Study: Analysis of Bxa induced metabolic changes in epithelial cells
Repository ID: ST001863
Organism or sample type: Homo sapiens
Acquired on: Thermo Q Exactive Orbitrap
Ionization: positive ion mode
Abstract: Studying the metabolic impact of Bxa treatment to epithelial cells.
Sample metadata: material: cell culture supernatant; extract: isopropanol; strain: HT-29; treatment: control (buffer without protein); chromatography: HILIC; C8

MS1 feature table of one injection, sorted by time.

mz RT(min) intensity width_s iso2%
173.201 1.91 4.5e4 2 -
399.028 1.91 3.5e4 2 -
502.374 1.91 3.3e4 2 -
128.143 1.91 3.1e4 2 -
488.359 1.91 2.6e4 2 -
100.112 1.91 2.6e4 4 -
315.179 1.91 2.3e4 3 -
173.081 1.91 1.9e4 2 -
369.352 1.92 3.0e4 8 -
344.228 1.93 2.2e4 18 -
673.530 1.93 2.0e4 4 -
290.003 1.93 1.9e4 15 -
628.500 1.93 4.6e4 5 -
557.446 1.93 3.2e4 5 -
614.484 1.94 1.8e5 5 8
163.133 1.94 1.3e5 22 -
166.097 1.94 3.6e4 21 -
149.931 1.95 1.8e5 2 -
147.931 1.95 1.7e5 3 -
658.511 1.95 1.6e5 5 9
158.027 1.95 1.2e5 7 -
600.469 1.95 1.2e5 4 8
188.958 1.95 1.2e5 2 -
190.957 1.95 1.2e5 2 -
131.107 1.95 5.9e4 11 -
672.526 1.95 4.5e4 4 -
208.162 1.95 3.5e4 17 -
73.065 1.95 3.3e4 11 -
229.141 1.95 5.2e4 10 -
359.335 1.95 2.9e4 10 -
716.552 1.95 2.5e4 4 -
283.175 1.95 1.9e4 12 -
644.495 1.96 8.8e4 6 -
212.074 1.96 2.3e4 11 -
260.165 1.97 2.6e4 11 -
702.537 1.97 6.8e4 7 9
339.049 1.97 5.9e4 9 -
365.551 1.97 4.8e4 10 -
344.042 1.97 4.5e4 11 -
688.521 1.97 3.9e4 11 -
286.274 1.97 3.8e4 11 -
392.316 1.97 3.4e4 11 -
316.285 1.97 2.5e4 10 -
471.557 1.97 2.5e4 9 -
746.563 1.97 2.4e4 11 -
367.548 1.97 2.3e4 9 -
554.058 1.98 1.7e5 10 38
553.059 1.98 1.6e5 10 -
712.069 1.98 1.1e5 11 -
550.064 1.98 9.0e4 11 -
366.549 1.98 4.9e4 8 -
450.048 1.98 4.6e4 11 -
364.552 1.98 4.0e4 10 -
337.052 1.98 3.1e4 9 -
341.045 1.98 2.9e4 10 -
417.555 1.98 2.5e4 10 -
473.554 1.98 2.3e4 9 -
505.049 1.98 2.1e4 11 -
394.049 1.98 2.0e4 8 -
550.629 1.98 2.0e4 9 -
552.061 1.99 2.0e5 10 -
391.054 1.99 1.5e5 11 -
358.332 1.99 1.3e5 10 -
716.062 1.99 7.1e4 11 -
710.071 1.99 4.9e4 10 -
289.293 1.99 4.7e4 10 -
418.554 1.99 3.6e4 10 -
472.556 1.99 2.8e4 9 -
605.064 1.99 6.7e4 13 -
442.060 1.99 6.4e4 11 -
363.554 1.99 2.5e4 8 -
312.547 1.99 2.3e4 10 -
342.045 2.00 2.0e5 11 -
446.054 2.00 2.0e5 11 60
444.057 2.00 1.6e5 11 -
660.064 2.00 4.5e4 12 -
419.553 2.00 3.4e4 10 -
392.052 2.00 3.0e4 10 -
549.065 2.00 2.4e4 9 -
88.064 2.00 2.1e4 11 -
499.058 2.00 1.8e5 11 -
501.055 2.00 1.3e5 12 -
707.076 2.00 1.2e5 11 -
181.038 2.00 9.1e4 11 -
232.044 2.00 5.9e4 11 -
503.052 2.00 5.8e4 11 -
230.047 2.00 4.8e4 11 -
658.067 2.00 4.1e4 12 -
609.058 2.00 3.6e4 14 -
79.229 2.00 3.1e4 11 -
656.070 2.00 2.7e4 11 -
234.041 2.00 2.6e4 11 -
79.008 2.00 2.6e4 11 -
71.037 2.00 2.6e4 10 -
718.023 2.00 2.2e4 20 -
79.230 2.00 2.2e4 11 -
393.051 2.01 1.5e5 12 -
497.061 2.01 1.3e5 12 -
289.041 2.01 9.3e4 11 -
395.048 2.01 8.2e4 11 -
